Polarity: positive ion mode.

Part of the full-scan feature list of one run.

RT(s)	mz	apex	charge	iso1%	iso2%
1063	577.544	6.1e1	-	-	-
1063	686.647	6.0e1	-	-	-
1063	508.480	5.9e1	-	-	-
1063	575.535	5.4e1	-	-	-
1063	720.737	3.4e1	-	-	-
1063	719.838	2.6e1	-	-	-
1064	651.638	5.0e1	-	-	-
1064	698.655	4.4e1	-	-	-
1064	559.494	3.5e1	-	-	-
1064	714.669	3.2e1	-	-	-
1064	786.782	2.8e1	-	-	-
1064	465.421	1.7e1	-	-	-
1064	565.546	6.1e1	-	-	-
1064	589.550	5.4e1	-	-	-
1064	601.530	4.5e1	-	-	-
1064	573.496	3.6e1	-	-	-
1064	558.493	3.4e1	-	-	-
1064	694.496	3.1e1	-	-	-
1064	733.742	2.3e1	-	-	-
1064	1314.723	1.8e1	-	-	-
1064	517.456	1.7e1	-	-	-
1064	491.426	1.7e1	-	-	-
1065	684.643	4.3e1	-	-	-
1065	629.568	4.2e1	-	-	-
1065	541.548	4.1e1	-	-	-
1065	585.509	3.2e1	-	-	-
1065	573.509	3.1e1	-	-	-
1065	519.460	2.5e1	-	-	-
1065	571.594	1.9e1	-	-	-
1065	524.514	6.7e1	-	-	-
1065	600.544	6.2e1	-	-	-
1065	637.636	5.0e1	-	-	-
1065	667.689	3.7e1	-	-	-
1065	687.653	3.2e1	-	-	-
1065	468.444	2.4e1	-	-	-
1065	478.435	2.4e1	-	-	-
1065	735.792	1.3e1	-	-	-
1066	672.633	6.3e1	1	66	-
1066	619.585	6.3e1	-	-	-
1066	651.646	6.2e1	-	-	-
1066	611.627	4.2e1	-	-	-
1066	685.446	3.7e1	-	-	-
1066	528.546	3.7e1	-	-	-
1066	500.511	2.7e1	-	-	-
1066	764.510	1.5e1	-	-	-
1066	499.493	1.3e1	-	-	-
1067	649.631	6.0e1	-	-	-
1067	633.613	5.9e1	-	-	-
1067	563.525	5.2e1	-	-	-
1067	665.660	5.1e1	-	-	-
1067	545.470	4.6e1	-	-	-
1067	639.648	4.5e1	-	-	-
1067	726.677	2.6e1	-	-	-
1067	482.464	2.6e1	-	-	-
1067	294.938	1.3e1	-	-	-
1067	520.484	4.9e1	-	-	-
1067	547.497	3.1e1	-	-	-
1067	447.896	3.0e1	-	-	-
1069	703.609	2.0e1	-	-	-
1069	462.822	6.3e1	-	-	-
1069	412.784	5.6e1	-	-	-
1070	137.966	6.8e1	-	-	-
1070	117.958	6.1e1	-	-	-
1070	114.970	5.7e1	-	-	-
1070	124.957	3.9e1	-	-	-
1071	434.716	3.6e1	-	-	-
1071	169.977	6.0e1	-	-	-
1071	454.795	2.9e1	-	-	-
1071	163.992	2.7e1	-	-	-
1071	356.811	1.7e1	-	-	-
1072	239.889	6.2e1	-	-	-
1072	254.910	4.8e1	-	-	-
1072	328.882	2.5e1	-	-	-
1072	217.863	1.7e1	-	-	-
1072	475.710	2.3e1	-	-	-
1072	493.718	1.4e1	-	-	-
1073	133.927	6.7e1	-	-	-
1073	293.862	5.0e1	-	-	-
1073	370.832	3.2e1	-	-	-
1073	175.947	2.0e1	-	-	-
1074	294.856	5.6e1	-	-	-
1074	259.884	4.9e1	-	-	-
1074	379.783	1.7e1	-	-	-
1074	156.963	5.2e1	-	-	-
1074	425.778	3.7e1	-	-	-
1074	129.958	3.3e1	-	-	-
1075	375.797	2.4e1	-	-	-
1075	110.519	3.3e1	-	-	-
1075	102.021	9.1e0	-	-	-
1076	408.782	6.4e1	-	-	-
1076	136.458	1.7e1	-	-	-
1076	109.018	1.5e1	-	-	-
1076	100.008	9.6e0	-	-	-
1076	410.772	2.8e1	-	-	-
1076	459.752	2.3e1	-	-	-
1077	171.993	6.4e1	-	-	-
1077	332.878	1.5e1	-	-	-
1077	424.768	1.1e1	-	-	-
1077	305.870	6.2e1	-	-	-
1077	455.766	3.0e1	-	-	-
1077	117.962	1.8e1	-	-	-
1077	103.955	1.5e1	-	-	-
1077	477.730	9.1e0	-	-	-
1078	309.841	3.7e1	-	-	-
1078	350.865	3.0e1	-	-	-
1078	172.963	2.6e1	-	-	-
1078	110.516	2.6e1	-	-	-
1078	696.595	1.6e1	-	-	-
1078	422.776	1.4e1	-	-	-
1078	385.822	6.7e1	-	-	-
1078	386.825	4.6e1	-	-	-
1078	126.964	2.9e1	-	-	-
1078	603.654	1.5e1	-	-	-
1079	654.628	2.3e1	-	-	-
1079	155.986	1.7e1	-	-	-
1079	605.668	2.0e1	-	-	-
1079	224.903	9.1e0	-	-	-
1080	165.448	5.0e1	-	-	-
1080	129.951	1.8e1	-	-	-
1080	322.345	1.7e1	-	-	-
1080	498.705	1.7e1	-	-	-
1080	151.949	1.7e1	-	-	-
1080	127.457	1.5e1	-	-	-
1080	310.846	6.7e1	-	-	-
1080	199.983	2.0e1	-	-	-
1080	140.953	1.9e1	-	-	-
1080	537.729	1.0e1	-	-	-
1081	414.739	6.5e1	-	-	-
1081	210.920	4.6e1	-	-	-
1081	131.966	2.1e1	-	-	-
1081	111.516	1.2e1	-	-	-
1081	724.592	1.0e1	-	-	-
1081	539.684	9.1e0	-	-	-
1082	125.469	2.4e1	-	-	-
1082	134.476	2.0e1	-	-	-
1082	672.605	1.6e1	-	-	-
1082	185.958	4.2e1	-	-	-
1082	457.752	1.4e1	-	-	-
1082	571.678	1.1e1	-	-	-
1083	293.843	6.4e1	-	-	-
1083	287.891	4.7e1	-	-	-
1083	386.832	3.7e1	-	-	-
1083	304.886	2.9e1	-	-	-
1083	410.771	2.9e1	-	-	-
1083	412.754	2.0e1	-	-	-
1083	126.958	1.9e1	-	-	-
1083	184.970	2.2e1	-	-	-
1083	174.451	1.6e1	-	-	-
1083	176.973	1.4e1	-	-	-
1083	173.949	8.1e0	-	-	-
1084	254.862	1.2e1	-	-	-
1084	200.997	8.1e0	-	-	-
1084	455.766	2.6e1	-	-	-
1084	415.755	2.5e1	-	-	-
1084	579.654	2.1e1	-	-	-
1084	562.661	1.9e1	-	-	-
1084	484.779	1.3e1	-	-	-
1085	112.959	5.3e1	-	-	-
1085	165.445	4.9e1	-	-	-
1085	291.857	1.6e1	-	-	-
1085	194.928	1.5e1	-	-	-
1085	109.017	9.1e0	-	-	-
1085	143.958	4.8e1	-	-	-
1085	144.984	2.5e1	-	-	-
1085	312.846	1.6e1	-	-	-
1085	203.403	1.3e1	-	-	-
1086	131.928	1.8e1	-	-	-
1086	117.962	1.3e1	-	-	-
1086	140.994	1.3e1	-	-	-
1086	108.962	1.0e1	-	-	-
1086	363.793	3.0e1	-	-	-
1086	171.993	3.0e1	-	-	-
1086	241.881	2.5e1	-	-	-
1086	183.978	1.1e1	-	-	-
1086	166.444	1.0e1	-	-	-
1087	287.887	6.8e1	-	-	-
1087	139.962	4.9e1	-	-	-
1087	338.845	4.8e1	-	-	-
1087	126.964	2.2e1	-	-	-
1087	125.961	1.1e1	-	-	-
1087	414.743	5.2e1	1	43	-
1087	140.953	1.8e1	-	-	-
1087	525.697	1.2e1	-	-	-
1087	100.008	1.1e1	-	-	-
1087	242.891	8.2e0	-	-	-
1088	334.869	5.2e1	-	-	-
1088	117.933	2.0e1	-	-	-
1088	256.881	2.3e1	-	-	-
1088	276.897	2.2e1	-	-	-
1088	382.787	8.1e0	-	-	-
1089	293.848	4.8e1	-	-	-
1089	295.864	1.2e1	-	-	-
1089	103.957	1.0e1	-	-	-
1089	275.880	2.2e1	-	-	-
1089	223.911	1.3e1	-	-	-
1089	127.457	8.1e0	-	-	-
1090	466.698	9.2e0	-	-	-
1090	217.883	8.3e0	-	-	-
1091	303.874	2.2e1	-	-	-
1092	145.929	3.7e1	-	-	-
1092	147.964	1.5e1	-	-	-
1093	241.890	2.2e1	-	-	-
1093	185.919	1.1e1	-	-	-
1094	182.985	5.3e1	-	-	-
1094	408.781	2.7e1	-	-	-
1094	140.955	1.2e1	-	-	-
1094	299.857	9.1e0	-	-	-
1095	154.984	4.4e1	-	-	-
1095	195.922	1.3e1	-	-	-
1095	338.838	3.9e1	-	-	-
1095	414.743	3.2e1	-	-	-
1095	275.889	1.8e1	-	-	-
1096	149.954	1.5e1	-	-	-
1096	137.965	1.0e1	-	-	-
1096	276.890	2.0e1	-	-	-
1096	225.887	1.1e1	-	-	-
1096	108.960	8.1e0	-	-	-
1097	363.800	1.9e1	-	-	-
1097	153.941	1.1e1	-	-	-
1097	107.951	9.3e0	-	-	-
1097	182.981	5.6e1	-	-	-
1098	186.959	5.8e1	-	-	-
1098	291.852	1.1e1	-	-	-
1098	144.984	1.1e1	-	-	-
1099	193.917	5.2e1	-	-	-
1099	159.968	4.7e1	-	-	-
1099	140.949	1.4e1	-	-	-
1100	100.930	1.0e1	-	-	-
1101	118.939	1.9e1	-	-	-
1101	115.969	2.7e1	-	-	-
1102	156.965	1.8e1	-	-	-
1102	256.886	1.8e1	-	-	-
1103	217.864	9.0e0	-	-	-
1104	186.957	5.5e1	-	-	-
1104	338.841	3.1e1	-	-	-
1104	217.854	9.1e0	-	-	-
1105	276.894	1.0e1	-	-	-
1105	145.930	3.3e1	-	-	-
1106	305.885	1.1e1	-	-	-
1107	131.972	8.4e0	-	-	-
1107	275.881	9.1e0	-	-	-
1108	100.505	8.1e0	-	-	-
1108	140.994	1.2e1	-	-	-
1109	241.883	1.9e1	-	-	-
1109	111.963	1.7e1	-	-	-
1109	156.962	1.4e1	-	-	-
1109	131.924	9.1e0	-	-	-
1110	115.964	1.2e1	-	-	-
1111	111.967	1.8e1	-	-	-
1111	276.898	1.4e1	-	-	-
1111	246.862	2.7e1	-	-	-
1111	303.881	1.0e1	-	-	-
1113	145.929	4.0e1	-	-	-
1113	118.943	3.4e1	-	-	-
1113	159.969	3.1e1	-	-	-
1113	236.941	1.1e1	-	-	-
1114	140.960	9.1e0	-	-	-
1114	258.881	4.2e1	-	-	-
1114	139.963	3.5e1	-	-	-
1115	146.934	1.8e1	-	-	-
1115	115.967	1.2e1	-	-	-
1115	156.967	8.1e0	-	-	-
1115	193.923	3.0e1	-	-	-
1115	138.978	9.1e0	-	-	-
1115	158.003	8.1e0	-	-	-
1116	107.950	1.7e1	-	-	-
1116	114.966	2.6e1	-	-	-
1116	135.946	2.0e1	-	-	-
1116	154.967	9.1e0	-	-	-
1117	414.751	1.9e1	-	-	-
1119	236.932	1.2e1	-	-	-
1120	145.931	4.4e1	-	-	-
1120	293.839	9.1e0	-	-	-
1120	304.894	8.1e0	-	-	-
1120	146.935	1.9e1	-	-	-
1122	100.931	1.6e1	-	-	-
1122	118.943	4.2e1	-	-	-
1123	186.955	3.7e1	-	-	-
1124	107.949	1.5e1	-	-	-
1124	246.866	1.5e1	-	-	-
1124	262.859	9.1e0	-	-	-
1125	182.977	2.4e1	-	-	-
1125	135.947	2.1e1	-	-	-
1125	114.964	1.4e1	-	-	-
1129	258.889	2.8e1	-	-	-
1129	210.919	8.7e0	-	-	-
1129	163.937	1.2e1	-	-	-
1130	142.962	2.4e1	-	-	-
1131	154.965	1.3e1	-	-	-
1132	263.858	1.3e1	-	-	-
1135	145.932	4.4e1	-	-	-
1136	135.945	3.2e1	-	-	-
1136	107.952	1.8e1	-	-	-
1137	263.867	1.6e1	-	-	-
1138	139.963	2.6e1	-	-	-
1138	149.949	1.0e1	-	-	-
1138	143.961	2.8e1	-	-	-
1138	195.914	1.1e1	-	-	-
1139	258.884	2.5e1	-	-	-
1139	182.971	1.3e1	-	-	-
1140	186.956	3.8e1	-	-	-
1141	146.936	2.1e1	-	-	-
1141	114.965	1.5e1	-	-	-
1143	117.935	3.8e1	-	-	-
1143	113.963	6.3e1	-	-	-
1143	258.888	1.7e1	-	-	-
1143	111.972	1.1e1	-	-	-
1143	184.991	1.1e1	-	-	-
1144	142.959	2.0e1	-	-	-
1144	112.959	1.4e1	-	-	-
1146	163.938	1.5e1	-	-	-
1146	128.953	4.5e1	-	-	-
1148	145.928	3.9e1	-	-	-
1149	235.871	8.1e0	-	-	-
1150	195.915	1.0e1	-	-	-
1151	100.930	1.0e1	-	-	-
1151	145.932	4.8e1	-	-	-
1152	156.959	9.1e0	-	-	-
1152	137.963	9.1e0	-	-	-
1153	135.946	2.7e1	-	-	-
1154	142.962	2.1e1	-	-	-
1154	114.962	1.2e1	-	-	-
1155	281.050	1.1e1	-	-	-
1155	186.950	2.7e1	-	-	-
1156	143.957	3.2e1	-	-	-
1156	186.959	2.9e1	-	-	-
1156	107.950	1.9e1	-	-	-
1157	146.936	1.9e1	-	-	-
1157	145.927	4.7e1	-	-	-
1157	143.960	2.7e1	-	-	-
1161	118.943	3.0e1	-	-	-
1161	258.883	1.2e1	-	-	-
1161	182.961	1.1e1	-	-	-
1161	186.955	2.8e1	-	-	-
1161	241.883	8.1e0	-	-	-
1164	118.940	2.6e1	-	-	-
1164	145.931	4.6e1	-	-	-
1166	258.878	1.6e1	-	-	-
1166	408.797	8.7e0	-	-	-
